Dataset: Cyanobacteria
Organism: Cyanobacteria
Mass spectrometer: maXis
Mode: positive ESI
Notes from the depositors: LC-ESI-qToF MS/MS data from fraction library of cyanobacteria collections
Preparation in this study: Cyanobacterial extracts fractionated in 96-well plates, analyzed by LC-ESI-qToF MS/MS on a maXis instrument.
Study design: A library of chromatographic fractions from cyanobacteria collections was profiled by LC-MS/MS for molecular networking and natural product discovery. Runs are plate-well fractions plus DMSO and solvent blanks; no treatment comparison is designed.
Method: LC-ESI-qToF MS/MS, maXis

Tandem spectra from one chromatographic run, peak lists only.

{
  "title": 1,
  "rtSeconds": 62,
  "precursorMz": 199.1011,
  "peak_mz": [128.9471, 158.9647, 135.9447, 134.9559, 151.0731, 112.9578, 134.1035, 137.9652, 176.9727, 96.9584, 155.9719, 128.0148, 180.9605, 182.9414, 129.9515, 138.9686, 156.9451, 177.9378, 161.9400, 180.9408, 159.9671, 117.9770, 136.9504, 160.9312, 162.9711, 159.9439, 106.9903, 167.0054],
  "relInt": [999, 791, 716, 558, 483, 433, 433, 425, 416, 391, 383, 375, 375, 375, 366, 366, 366, 366, 350, 341, 333, 325, 325, 325, 316, 308, 300, 300]
}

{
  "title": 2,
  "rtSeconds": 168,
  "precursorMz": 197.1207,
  "peak_mz": [179.1061, 197.1173, 135.1171, 161.0964, 137.0942, 133.0991, 151.1117, 195.1015, 180.1064, 105.0712, 95.0509, 106.0757, 152.1138, 187.1175, 165.0717, 173.9861, 138.0652, 162.0991, 97.9969, 121.1006, 135.0817, 119.0845, 145.0272, 146.0715, 150.1056, 171.1291, 195.1333, 121.0665],
  "relInt": [999, 980, 486, 282, 167, 152, 138, 128, 120, 117, 106, 101, 87, 85, 82, 82, 80, 80, 79, 79, 77, 75, 75, 75, 75, 75, 75, 74]
}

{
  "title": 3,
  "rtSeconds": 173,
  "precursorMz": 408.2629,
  "peak_mz": [390.2464, 372.2394, 391.2512, 374.2194, 388.2296, 288.1755, 393.2267, 391.0826, 389.2368, 218.1006, 373.0406, 228.9165, 147.0856, 329.6607, 226.1042, 373.2369, 406.2396, 211.0094, 139.0582, 273.1472, 405.2318, 109.0958, 149.0954, 358.1894, 91.0527, 226.0204, 115.0540, 157.1040],
  "relInt": [999, 283, 227, 143, 133, 119, 107, 104, 98, 97, 89, 86, 85, 85, 83, 82, 82, 81, 79, 79, 79, 76, 76, 76, 73, 73, 72, 72]
}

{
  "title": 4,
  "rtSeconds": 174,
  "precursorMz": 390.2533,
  "peak_mz": [376.2297, 358.2232, 390.2480, 374.2118, 149.0370, 374.2443, 166.0674, 189.1286, 328.1051, 360.1926, 268.1841, 158.0706, 283.1758, 128.0543, 344.2003, 388.2291, 135.0768, 137.0940, 197.1282, 91.0523, 167.0921, 181.0857, 228.1763, 372.2214, 140.0501, 139.0253, 251.0368, 289.1302],
  "relInt": [999, 526, 316, 274, 208, 181, 179, 169, 164, 164, 142, 140, 137, 135, 135, 132, 125, 125, 125, 120, 120, 120, 120, 120, 118, 115, 115, 115]
}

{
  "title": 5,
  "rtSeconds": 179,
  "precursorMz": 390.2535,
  "peak_mz": [388.2304, 376.2287, 149.0208, 140.0480, 374.2160, 224.1089, 97.0099, 179.1099, 227.1378, 372.2372, 268.1324, 289.1747, 163.0530, 141.0435, 142.0804, 279.1397, 173.1262, 144.0559, 329.1770, 151.0212, 101.0019, 203.0874, 342.1837, 91.0547, 338.1958, 344.1904, 312.0263, 363.0623],
  "relInt": [999, 687, 276, 271, 257, 240, 237, 237, 237, 229, 209, 201, 184, 181, 179, 173, 167, 165, 162, 156, 153, 153, 153, 151, 151, 151, 148, 145]
}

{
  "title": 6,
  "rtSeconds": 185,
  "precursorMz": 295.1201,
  "peak_mz": [160.1323, 235.0881, 293.2435, 155.0692, 293.1422, 169.0997, 154.0960, 223.0571, 247.0557, 161.1380, 168.9678, 216.8774, 285.0783, 236.9923, 249.1186, 276.1581, 211.1313, 242.0830, 121.9681, 216.9858, 258.1014, 236.1109, 278.0566, 217.0503, 247.1746, 279.1261, 177.1184, 191.1403],
  "relInt": [999, 737, 544, 455, 396, 297, 277, 277, 277, 272, 267, 262, 262, 252, 252, 252, 247, 247, 242, 237, 237, 232, 232, 223, 223, 223, 218, 218]
}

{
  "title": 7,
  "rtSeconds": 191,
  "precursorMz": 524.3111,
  "peak_mz": [524.3040, 378.2430, 379.2510, 380.2491, 193.1346, 522.5941, 317.1872, 483.0549, 179.0649, 294.1835, 337.1827, 276.1984, 424.2425, 502.1685, 507.4872, 309.1271, 375.8717, 140.0502, 143.0838, 175.0701, 274.1661, 376.2036, 389.2048, 177.0867, 205.1260, 445.1716, 445.2472, 179.1075],
  "relInt": [999, 946, 289, 163, 147, 105, 79, 79, 77, 77, 77, 76, 76, 74, 72, 70, 69, 67, 67, 67, 67, 67, 67, 66, 65, 65, 65, 63]
}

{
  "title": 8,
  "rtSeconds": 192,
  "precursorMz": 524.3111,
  "peak_mz": [378.2432, 524.3046, 379.2486, 414.2593, 522.2878, 380.2356, 376.1838, 263.1996, 521.2747, 336.1309, 457.9280, 139.0585, 235.1371, 358.2176, 407.1146, 506.3325, 343.1931, 364.8582, 172.1146, 307.2057, 319.1533, 479.7190, 367.6649, 371.1796, 505.3256, 212.1792, 482.6566, 93.0690],
  "relInt": [999, 931, 235, 156, 137, 128, 100, 96, 93, 92, 87, 84, 84, 82, 82, 82, 81, 81, 79, 79, 79, 79, 78, 78, 78, 76, 76, 75]
}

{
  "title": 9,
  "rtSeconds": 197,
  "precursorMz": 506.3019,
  "peak_mz": [360.2357, 159.1159, 504.2100, 107.0844, 455.2080, 449.8013, 375.2196, 342.2215, 341.6621, 137.0571, 393.6570, 173.0766, 252.0567, 360.6714, 361.2391, 363.0966, 200.9945, 369.1819, 191.0274, 145.0944, 262.1707, 454.2667, 178.0543, 211.1369, 371.1565, 504.1572, 265.0558, 362.2243],
  "relInt": [999, 182, 173, 163, 161, 159, 154, 152, 140, 138, 135, 131, 126, 126, 126, 126, 124, 124, 119, 117, 117, 114, 112, 112, 112, 112, 110, 110]
}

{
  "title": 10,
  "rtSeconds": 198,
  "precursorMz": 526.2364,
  "peak_mz": [414.2607, 524.2083, 262.1740, 415.2721, 143.0809, 524.3251, 523.2614, 106.0183, 267.9208, 414.3110, 273.1443, 260.2058, 393.2781, 449.1095, 265.1141, 374.2684, 400.9987, 135.1118, 192.1346, 131.0967, 97.0479, 214.0848, 257.0761, 321.1792, 519.0016, 375.1773, 378.2090, 511.2967],
  "relInt": [999, 817, 522, 463, 364, 364, 359, 276, 261, 261, 246, 241, 241, 236, 231, 231, 231, 226, 226, 222, 217, 217, 217, 217, 217, 212, 212, 212]
}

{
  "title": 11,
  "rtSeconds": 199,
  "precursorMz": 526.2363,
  "peak_mz": [524.2103, 414.2624, 415.2675, 120.0854, 361.1690, 375.2736, 414.3329, 232.9871, 143.0856, 460.2026, 154.9865, 219.1071, 155.1054, 179.1020, 310.2088, 412.2482, 482.2281, 107.0473, 147.0834, 278.1095, 378.1857, 417.2340, 424.1600, 388.1805, 402.0553, 483.7237, 168.0945, 287.0739],
  "relInt": [999, 694, 652, 449, 406, 400, 342, 331, 320, 310, 299, 299, 294, 288, 288, 278, 278, 272, 272, 272, 272, 272, 272, 267, 267, 267, 251, 240]
}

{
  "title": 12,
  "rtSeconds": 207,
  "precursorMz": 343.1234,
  "peak_mz": [313.0681, 285.0714, 309.0764, 327.0829, 264.1334, 283.0941, 328.0952, 314.0796, 280.0698, 282.0877, 281.0744, 207.1114, 263.9427, 163.0735, 181.0165, 265.9313, 310.9453, 327.2055, 144.0656, 265.1045, 285.2900, 261.1408, 178.0199, 269.0556, 305.1722, 267.0649, 323.2223, 282.1528],
  "relInt": [999, 891, 776, 614, 574, 533, 527, 520, 506, 500, 452, 391, 391, 385, 351, 324, 324, 324, 317, 317, 317, 304, 297, 297, 290, 283, 283, 277]
}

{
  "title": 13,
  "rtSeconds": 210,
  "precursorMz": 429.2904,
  "peak_mz": [210.1000, 242.9502, 292.8984, 107.9694, 388.9017, 359.1560, 383.2559, 398.2178, 392.1262, 394.1818, 151.1092, 356.2018, 389.1686, 398.2853, 210.9228, 413.2031, 170.1127, 227.0927, 364.1852, 135.0770, 151.0700, 173.0790, 175.0664, 271.0918, 321.1039, 326.0506, 345.2720, 352.9831],
  "relInt": [999, 999, 982, 947, 947, 929, 912, 894, 877, 877, 859, 859, 859, 842, 824, 806, 771, 754, 754, 736, 736, 736, 736, 736, 736, 736, 736, 736]
}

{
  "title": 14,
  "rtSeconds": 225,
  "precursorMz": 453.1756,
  "peak_mz": [239.0550, 258.2066, 162.0560, 187.0684, 191.0768, 259.1475, 359.1864, 451.2032, 180.9682, 239.1627, 202.0367, 360.3602, 333.0150, 238.1575, 373.2293, 419.0648, 422.1745, 135.1164, 324.1564, 345.0430, 123.0781, 357.1227, 272.0993, 311.0398, 420.2224, 434.2265, 436.2504, 173.0791],
  "relInt": [999, 964, 946, 946, 892, 892, 874, 874, 856, 856, 839, 839, 821, 803, 803, 803, 803, 785, 785, 785, 767, 767, 750, 750, 750, 750, 750, 732]
}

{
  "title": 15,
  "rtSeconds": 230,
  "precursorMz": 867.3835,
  "peak_mz": [453.1648, 454.1671, 455.1656, 673.4366, 485.2610, 133.9809, 552.1959, 382.9448, 862.4298, 743.9045, 271.0174, 397.9602, 792.3416, 864.3184, 275.1607, 497.2660, 528.1716, 558.0093, 749.1566, 863.4996, 846.4578, 438.1945, 466.1357, 626.8620, 821.3760, 439.1918, 809.0361, 548.6992],
  "relInt": [999, 399, 142, 74, 69, 68, 67, 58, 57, 56, 54, 54, 53, 53, 50, 50, 50, 50, 50, 50, 48, 47, 47, 47, 47, 46, 46, 45]
}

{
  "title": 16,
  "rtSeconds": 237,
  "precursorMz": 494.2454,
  "peak_mz": [258.1467, 363.2906, 167.0644, 342.9401, 492.2242, 148.0675, 168.0587, 396.1408, 218.1160, 413.1921, 491.2459, 304.1931, 288.8810, 250.1766, 409.1492, 299.1851, 394.0525, 183.1056, 188.9213, 403.9134, 478.2389, 492.2887, 339.0782, 476.2566, 270.9851, 202.1226, 398.0084, 461.2303],
  "relInt": [999, 696, 640, 606, 583, 550, 550, 550, 527, 527, 527, 516, 505, 494, 494, 471, 471, 460, 460, 460, 460, 460, 449, 449, 438, 427, 427, 415]
}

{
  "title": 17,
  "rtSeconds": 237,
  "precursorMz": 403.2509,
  "peak_mz": [388.2312, 370.2201, 178.0681, 356.2018, 338.1922, 371.2230, 152.0511, 389.2325, 218.1008, 166.0685, 286.1609, 153.0593, 179.0767, 185.1333, 161.0396, 190.0676, 157.1070, 246.1417, 111.0264, 192.0816, 163.0407, 97.0123, 270.1313, 145.1000, 164.0524, 204.0810, 339.1942, 211.1170],
  "relInt": [999, 453, 238, 130, 100, 82, 73, 73, 71, 68, 61, 55, 53, 50, 49, 49, 48, 43, 38, 37, 36, 36, 35, 32, 30, 27, 26, 25]
}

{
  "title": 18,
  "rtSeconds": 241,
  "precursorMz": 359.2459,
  "peak_mz": [357.1997, 280.3376, 160.0412, 134.9756, 174.8983, 179.0889, 158.9706, 319.1607, 170.1131, 224.0360, 279.1561, 293.2159, 342.1519, 210.0918, 278.2094, 297.1818, 142.0831, 160.9664, 321.1510, 163.0533, 190.8902, 280.1611, 357.2657, 300.9188, 315.8456, 341.1787],
  "relInt": [999, 390, 298, 281, 281, 281, 264, 253, 241, 241, 241, 241, 241, 235, 235, 235, 230, 230, 218, 212, 212, 212, 207, 201, 201, 189]
}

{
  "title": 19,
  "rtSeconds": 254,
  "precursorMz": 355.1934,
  "peak_mz": [355.1882, 295.1641, 275.1581, 253.0937, 288.9266, 270.9254, 151.0798, 100.9979, 218.1654, 158.1008, 208.9364, 140.1427, 176.0841, 238.0376, 352.2882, 353.2761, 340.1995, 157.0991, 197.1536, 212.1499, 277.0848, 117.9276, 297.1417, 218.9125, 315.0285, 294.2144, 312.1039, 332.0388],
  "relInt": [999, 102, 94, 80, 80, 69, 64, 63, 62, 60, 59, 57, 56, 56, 56, 52, 50, 49, 49, 49, 48, 47, 47, 46, 46, 45, 44, 44]
}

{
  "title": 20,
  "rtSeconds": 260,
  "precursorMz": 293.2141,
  "peak_mz": [160.1344, 275.1970, 214.9270, 137.0617, 144.9937, 202.1301, 278.2489, 138.0770, 291.0864, 249.0613, 158.1165, 257.9651, 273.2191, 208.9481, 213.1861, 140.1069, 242.2500, 247.1744, 120.9549, 234.9564, 291.1237, 222.9291, 157.1018, 203.1669, 291.1499, 291.1793],
  "relInt": [999, 893, 478, 415, 394, 394, 394, 366, 366, 359, 316, 316, 316, 302, 295, 288, 288, 288, 281, 281, 267, 253, 246, 246, 239, 239]
}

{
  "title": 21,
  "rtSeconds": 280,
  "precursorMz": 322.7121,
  "peak_mz": [227.1196, 294.1631, 265.1546, 311.7031, 229.7572, 301.0974, 244.1497, 167.9963, 251.1851, 204.1150, 304.1922, 184.0919, 223.1309, 258.1584, 135.1209, 241.1298, 293.1810, 284.9601, 321.0895, 138.0230, 208.9478, 263.9389, 266.1612, 282.1756, 181.0510, 195.0913, 239.1409, 252.0911],
  "relInt": [999, 858, 622, 594, 547, 528, 500, 490, 490, 481, 481, 471, 471, 471, 452, 443, 443, 434, 434, 415, 415, 415, 415, 415, 386, 386, 368, 358]
}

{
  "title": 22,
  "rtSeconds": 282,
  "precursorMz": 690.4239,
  "peak_mz": [644.4042, 645.4019, 690.4171, 628.4395, 551.3021, 687.1108, 150.1249, 122.1019, 337.1785, 333.1635, 321.1500, 488.3224, 278.0692, 430.2338, 628.0570, 645.6624, 664.3726, 171.1132, 393.8655, 645.3035, 660.3882, 575.5738, 634.2108, 297.1465, 433.2520, 477.1195, 494.2434, 629.4545],
  "relInt": [999, 470, 359, 139, 100, 100, 98, 93, 93, 91, 87, 87, 85, 85, 85, 85, 85, 83, 83, 81, 81, 79, 79, 75, 75, 75, 75, 75]
}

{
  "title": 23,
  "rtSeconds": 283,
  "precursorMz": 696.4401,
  "peak_mz": [628.4410, 629.4429, 630.4432, 650.4105, 651.4341, 363.2798, 644.4147, 492.8861, 295.1432, 660.3860, 678.4171, 694.8781, 627.8524, 636.1916, 372.2260, 590.4194, 674.8663, 196.1404, 572.2796, 649.3890, 364.2570, 625.4257, 696.4316, 250.1957, 322.7101, 458.2207, 316.1622, 652.4452],
  "relInt": [999, 539, 102, 76, 65, 53, 51, 49, 46, 46, 44, 43, 42, 40, 39, 39, 39, 38, 38, 38, 37, 37, 37, 36, 36, 36, 36, 36]
}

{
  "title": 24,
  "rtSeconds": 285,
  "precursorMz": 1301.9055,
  "peak_mz": [628.4381, 629.4406, 696.4256, 697.4302, 630.4462, 645.4046, 644.4009, 650.4252, 694.4057, 690.3984, 631.4640, 692.4136, 1290.2563, 477.2451, 228.1401, 626.4368, 500.3399, 690.4525, 702.2512, 700.3489, 590.4771, 696.7463, 594.9243, 645.0654, 699.4039, 652.4131, 691.4933, 693.3417],
  "relInt": [999, 432, 370, 228, 99, 94, 87, 83, 65, 64, 62, 57, 57, 44, 37, 33, 32, 32, 32, 31, 30, 30, 29, 29, 29, 29, 29, 29]
}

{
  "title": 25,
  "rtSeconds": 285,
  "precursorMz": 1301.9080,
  "peak_mz": [628.4409, 696.4293, 629.4424, 697.4310, 630.4455, 650.4216, 698.4351, 690.4131, 629.5488, 645.4131, 691.4124, 644.3995, 692.4109, 646.3974, 651.3967, 651.4277, 1218.5131, 697.3278, 684.4634, 524.0216, 560.8602, 662.3890, 699.4293, 697.7871, 627.9621, 647.4078, 694.4022, 270.1331],
  "relInt": [999, 808, 510, 380, 140, 137, 131, 84, 66, 66, 57, 53, 47, 45, 45, 41, 40, 37, 36, 36, 36, 36, 36, 35, 34, 34, 33, 32]
}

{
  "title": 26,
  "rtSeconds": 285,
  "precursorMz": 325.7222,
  "peak_mz": [323.2071, 323.7069, 322.7057, 315.7062, 196.1345, 304.1538, 257.1504, 274.1718, 137.0894, 151.0576, 233.1354, 285.2778, 289.1573, 220.1299, 238.1510, 266.1504, 308.6819, 288.1295, 324.2094, 319.1596, 196.0429, 240.1018, 213.1130, 259.1695, 248.9917, 175.0846, 280.1701, 159.0855],
  "relInt": [999, 302, 179, 75, 56, 45, 42, 41, 40, 39, 39, 39, 39, 38, 38, 38, 38, 36, 36, 35, 34, 34, 33, 33, 32, 32, 32, 31]
}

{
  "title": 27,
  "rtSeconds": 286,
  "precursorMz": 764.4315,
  "peak_mz": [628.4373, 629.4409, 626.4123, 630.4451, 444.3392, 323.2072, 203.1438, 507.2271, 673.3422, 340.8857, 356.2090, 762.4141, 268.8819, 644.4039, 437.2247, 716.4014, 761.4374, 627.1745, 453.1532, 337.4044, 701.3845, 747.3749, 646.4108, 668.3793],
  "relInt": [999, 333, 101, 97, 94, 88, 83, 81, 79, 77, 75, 75, 74, 74, 72, 72, 72, 70, 66, 64, 64, 64, 63, 63]
}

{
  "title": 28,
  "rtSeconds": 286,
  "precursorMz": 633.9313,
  "peak_mz": [630.4448, 631.4476, 330.6908, 633.9225, 250.1810, 629.4499, 331.6995, 331.1948, 363.2547, 332.1974, 351.1570, 222.1776, 544.1953, 628.4359, 251.1752, 273.1733, 329.7002, 505.2840, 319.1880, 364.2553, 450.2985, 323.7082, 354.0977, 473.2415, 134.0589, 543.4065, 387.2628, 405.2647],
  "relInt": [999, 471, 157, 131, 111, 105, 88, 75, 66, 58, 54, 53, 47, 46, 43, 42, 42, 42, 41, 41, 41, 41, 41, 41, 40, 37, 35, 35]
}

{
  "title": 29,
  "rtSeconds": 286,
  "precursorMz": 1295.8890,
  "peak_mz": [628.4415, 644.4035, 690.4083, 696.4265, 691.4148, 645.4069, 629.4364, 686.3948, 692.4177, 630.4485, 646.4377, 688.3994, 651.4385, 689.3965, 628.2963, 662.4504, 697.4196, 648.4056, 249.1550, 695.8173, 628.3561, 685.1559, 696.3528, 687.4045, 695.4028, 893.4275, 694.4099, 1074.9159],
  "relInt": [999, 707, 618, 577, 442, 393, 374, 185, 140, 118, 101, 98, 88, 83, 76, 71, 67, 66, 62, 62, 60, 60, 60, 58, 56, 56, 55, 55]
}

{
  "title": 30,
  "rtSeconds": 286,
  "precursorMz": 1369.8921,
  "peak_mz": [628.4388, 764.4103, 629.4436, 765.4125, 630.4444, 758.3987, 760.4056, 492.9037, 713.3794, 626.4372, 409.1234, 631.4525, 629.3041, 645.4651, 629.7834, 644.4139, 760.5262, 763.4759, 413.1946, 628.5378, 747.3859, 762.3907, 767.3594, 766.4313, 712.3942, 715.3954, 633.4492, 805.0151],
  "relInt": [999, 347, 338, 280, 159, 112, 110, 108, 108, 97, 84, 83, 80, 80, 70, 70, 70, 70, 64, 64, 64, 64, 64, 62, 61, 61, 59, 59]
}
